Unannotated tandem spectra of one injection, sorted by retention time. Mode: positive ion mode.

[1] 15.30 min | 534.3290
strong (>30%): 332.150 334.150 366.140
medium (5-30%): 170.015 223.048 320.151 322.148 330.136 333.153 367.141 368.136
weak (<5%): 171.024 224.056 254.091

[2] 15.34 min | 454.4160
strong (>30%): 79.058 81.073 93.073 95.088 109.092 126.095 180.143
medium (5-30%): 77.042 91.058 94.070 98.068 105.073 107.089 110.062

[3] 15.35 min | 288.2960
strong (>30%): 88.079 106.090 288.299
medium (5-30%): 68.053 70.063 70.071 71.093 85.104 86.067 100.080 102.093 178.969 248.988 250.974

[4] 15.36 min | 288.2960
strong (>30%): 88.079 106.087 288.296
medium (5-30%): 70.067 89.085 108.086 151.126 205.013 217.092 248.997 250.977 252.956 270.287
weak (<5%): 207.007

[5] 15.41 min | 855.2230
strong (>30%): 855.222
weak (<5%): 855.309

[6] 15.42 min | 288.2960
strong (>30%): 88.080 106.091
medium (5-30%): 68.055 70.067 71.091 81.060 86.063 102.095 105.073 107.090 150.065 203.015 244.111 250.981

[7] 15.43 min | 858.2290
strong (>30%): 858.220
weak (<5%): 856.219

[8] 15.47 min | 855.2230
strong (>30%): 855.222
weak (<5%): 95.088 593.416 595.420 599.516 687.360 688.426 788.495 789.492 790.483 807.497 837.475 838.485 853.614

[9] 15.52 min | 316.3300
strong (>30%): 70.071 88.080 106.091
medium (5-30%): 58.067 70.064 85.108 109.069 130.071 130.965 134.100 231.012 298.315
weak (<5%): 103.958 202.102

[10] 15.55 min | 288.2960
strong (>30%): 88.080 106.089 288.297
medium (5-30%): 68.054 70.069 71.068 71.073 104.078 176.986 180.072 225.016 270.288
weak (<5%): 150.073 205.024

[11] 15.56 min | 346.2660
strong (>30%): 149.034 346.264
medium (5-30%): 150.040 162.041
weak (<5%): 109.014 136.026 148.027 151.034 163.046 176.058

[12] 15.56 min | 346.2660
strong (>30%): 149.034 346.264
medium (5-30%): 150.040 162.041
weak (<5%): 109.015 117.061 136.026 148.026 151.024 163.047 164.039 176.060

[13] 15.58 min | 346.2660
strong (>30%): 149.034 346.264
medium (5-30%): 150.038 162.043
weak (<5%): 109.015 136.026 148.024 163.046 218.106

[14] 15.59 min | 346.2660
strong (>30%): 149.034 346.264
medium (5-30%): 150.039 162.042
weak (<5%): 109.015 136.025 148.026 163.044 164.037 176.056

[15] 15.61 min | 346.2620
strong (>30%): 149.034 346.263
medium (5-30%): 150.040 162.041
weak (<5%): 109.014 109.107 117.062 136.027 148.026 151.030 163.051 176.064 210.014 211.009

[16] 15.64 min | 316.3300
strong (>30%): 70.070 88.080 106.090
medium (5-30%): 71.089 85.108 89.083 102.094 130.974 201.047 234.127 272.286 272.308 298.329 316.329

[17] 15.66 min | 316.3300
strong (>30%): 70.068 88.079 106.091 316.328
medium (5-30%): 85.108 98.963 115.966 193.867 209.130 298.321
weak (<5%): 71.089 81.071 107.089 156.937

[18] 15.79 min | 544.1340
strong (>30%): 543.131 544.131

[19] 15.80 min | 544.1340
strong (>30%): 543.131 544.131

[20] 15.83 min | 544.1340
strong (>30%): 543.131 544.131
weak (<5%): 543.197

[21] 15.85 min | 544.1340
strong (>30%): 543.131 544.132
weak (<5%): 542.828

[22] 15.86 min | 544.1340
strong (>30%): 543.130 544.131
weak (<5%): 543.223

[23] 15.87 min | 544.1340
strong (>30%): 543.131 544.131
weak (<5%): 543.192

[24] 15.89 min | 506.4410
strong (>30%): 138.070
medium (5-30%): 81.048 506.443
weak (<5%): 95.064 139.074 156.081

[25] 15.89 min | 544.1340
strong (>30%): 544.130
weak (<5%): 123.122 448.113

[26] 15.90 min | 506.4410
strong (>30%): 138.070
medium (5-30%): 81.048 139.074 506.443
weak (<5%): 95.063 156.081

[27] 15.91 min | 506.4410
strong (>30%): 138.071
medium (5-30%): 81.048 139.072 156.081 506.445
weak (<5%): 95.062

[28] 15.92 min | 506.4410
strong (>30%): 138.070
medium (5-30%): 81.048 156.081 506.443
weak (<5%): 139.075

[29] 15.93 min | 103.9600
strong (>30%): 65.042 79.052 91.045 92.053 93.058
medium (5-30%): 66.051 67.058 77.044 78.036 79.059 92.064
weak (<5%): 79.061

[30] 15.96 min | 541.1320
strong (>30%): 541.133
weak (<5%): 133.004 147.064 179.988 202.069 218.058 252.285 268.139 269.120 471.819 474.321 476.328 477.335 477.581

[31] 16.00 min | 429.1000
strong (>30%): 147.070 215.074
medium (5-30%): 73.051 142.978 149.049 150.061 173.030 207.040 213.072 214.082 216.080 227.073 261.061 324.998

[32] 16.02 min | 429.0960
strong (>30%): 147.070 213.077 215.075
medium (5-30%): 73.050 149.051 150.049 161.027 207.038 214.075 216.076 227.066 261.066 324.993 341.026

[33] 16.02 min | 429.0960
strong (>30%): 73.051 147.071 215.075
medium (5-30%): 149.051 161.026 173.024 207.038 213.077 214.084 226.082 227.073 261.063 324.994 341.025

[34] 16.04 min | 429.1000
strong (>30%): 73.050 147.071 161.024 215.075 227.074 324.994
medium (5-30%): 149.047 173.024 207.035 213.078 214.080 216.075 341.026 342.025

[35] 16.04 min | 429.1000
strong (>30%): 73.051 147.070 149.050 215.074
medium (5-30%): 161.026 207.039 213.074 214.080 216.077 227.077 261.063 324.996 325.994 341.029

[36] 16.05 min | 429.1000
strong (>30%): 147.070 215.074
medium (5-30%): 73.051 93.074 149.053 156.994 173.025 213.079 214.080 227.076 261.062 324.998 325.993 342.026

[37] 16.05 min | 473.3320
strong (>30%): 132.003 200.067 202.066 473.331
medium (5-30%): 130.996 134.001 199.059 201.068 267.122
weak (<5%): 268.129 269.124

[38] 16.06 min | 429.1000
strong (>30%): 73.051 147.070 149.049 215.073
medium (5-30%): 105.077 159.020 173.027 213.076 214.079 225.075 227.071 324.999 325.996 326.982

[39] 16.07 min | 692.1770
strong (>30%): 692.171
medium (5-30%): 527.263
weak (<5%): 481.277 493.271 690.176

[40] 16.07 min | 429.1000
strong (>30%): 73.050 147.071 215.075 324.996
medium (5-30%): 149.046 153.091 207.036 213.074 214.079 227.080 261.064 325.996 326.983 341.025

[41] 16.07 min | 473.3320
strong (>30%): 132.004 200.068 202.066 473.330
medium (5-30%): 130.996 134.001 199.060 201.067 267.123
weak (<5%): 132.995 268.129 269.126

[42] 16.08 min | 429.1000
strong (>30%): 73.051 147.070 149.050 207.035 213.074 215.075 227.072
medium (5-30%): 93.070 95.091 107.091 157.000 216.078 324.995 341.022

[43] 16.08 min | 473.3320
strong (>30%): 132.003 200.067 202.066 473.331
medium (5-30%): 130.996 134.002 199.060 201.068 267.125
weak (<5%): 268.130 269.122

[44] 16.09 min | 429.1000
strong (>30%): 73.052 147.073 149.051 213.074 215.074 216.075 324.993
medium (5-30%): 130.979 159.014 207.040 214.083 227.075 261.057 341.028

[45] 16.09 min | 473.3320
strong (>30%): 132.003 200.068 202.066 473.331
medium (5-30%): 130.997 134.002 199.060 201.067 267.124
weak (<5%): 268.129 269.123 335.185

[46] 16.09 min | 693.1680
strong (>30%): 527.262 693.169
medium (5-30%): 481.272 493.274
weak (<5%): 224.053 277.094 482.276 494.279 528.266 691.173

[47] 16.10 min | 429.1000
strong (>30%): 73.050 147.068 215.074
medium (5-30%): 144.999 148.071 149.049 173.026 207.040 213.074 216.077 225.075 227.075 324.994 341.030

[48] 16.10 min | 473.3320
strong (>30%): 132.003 200.067 202.066 473.331
medium (5-30%): 130.996 134.002 199.060 201.069 267.123
weak (<5%): 133.001 268.127 269.121 335.185

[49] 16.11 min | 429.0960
strong (>30%): 73.049 147.069 149.049 213.075 215.075 324.996
medium (5-30%): 148.075 156.995 173.024 207.041 214.082 227.075 325.991 341.025

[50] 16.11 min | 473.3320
strong (>30%): 132.003 200.067 202.066 473.331
medium (5-30%): 130.997 134.002 199.058 201.066 267.123
weak (<5%): 268.130 269.122

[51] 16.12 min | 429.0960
strong (>30%): 73.050 147.068 149.049 215.074 324.992
medium (5-30%): 95.087 107.087 109.108 159.026 207.036 213.079 227.071 326.992 341.014

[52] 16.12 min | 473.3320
strong (>30%): 132.003 200.068 202.066 473.331
medium (5-30%): 130.995 134.002 199.058 201.068 267.122
weak (<5%): 132.996 213.073 268.129 269.126 335.184

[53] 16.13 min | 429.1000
strong (>30%): 73.049 215.074
medium (5-30%): 142.994 147.070 148.067 149.046 207.035 213.077 214.081 227.073 261.061 324.997 341.024 349.239

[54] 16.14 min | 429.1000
strong (>30%): 147.071 149.051 215.075 227.077 324.991 325.996
medium (5-30%): 73.048 107.010 148.073 161.026 173.027 207.039 213.076 341.026

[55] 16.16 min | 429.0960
strong (>30%): 73.051 147.071 149.049 207.035 213.076 215.071 227.076 324.997
medium (5-30%): 93.069 159.025 214.080 225.077 325.992 398.179

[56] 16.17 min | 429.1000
strong (>30%): 73.049 74.051 107.091 147.070 149.053 213.074 215.072 227.077
medium (5-30%): 148.067 171.016 214.079 216.083 225.070 324.988

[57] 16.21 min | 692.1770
strong (>30%): 692.172
medium (5-30%): 481.276 493.274 527.263
weak (<5%): 108.086 278.101 634.344 690.183

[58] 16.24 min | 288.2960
strong (>30%): 70.068 88.079 106.089 288.297
medium (5-30%): 71.089 95.082 270.282
weak (<5%): 98.104 107.081 166.104 173.128 206.024 270.265

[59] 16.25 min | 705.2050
strong (>30%): 705.203
weak (<5%): 704.512 705.373 705.495

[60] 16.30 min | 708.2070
strong (>30%): 708.204
medium (5-30%): 418.260 474.323 475.319
weak (<5%): 124.093 306.139 362.192 419.264 527.273 530.380 679.955 706.213

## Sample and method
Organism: Burkholderia glumae
Instrument: Xevo G2 Q-Tof
Preparation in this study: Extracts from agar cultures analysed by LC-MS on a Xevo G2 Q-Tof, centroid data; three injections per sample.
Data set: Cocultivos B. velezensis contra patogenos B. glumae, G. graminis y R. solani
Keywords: coculture
MassIVE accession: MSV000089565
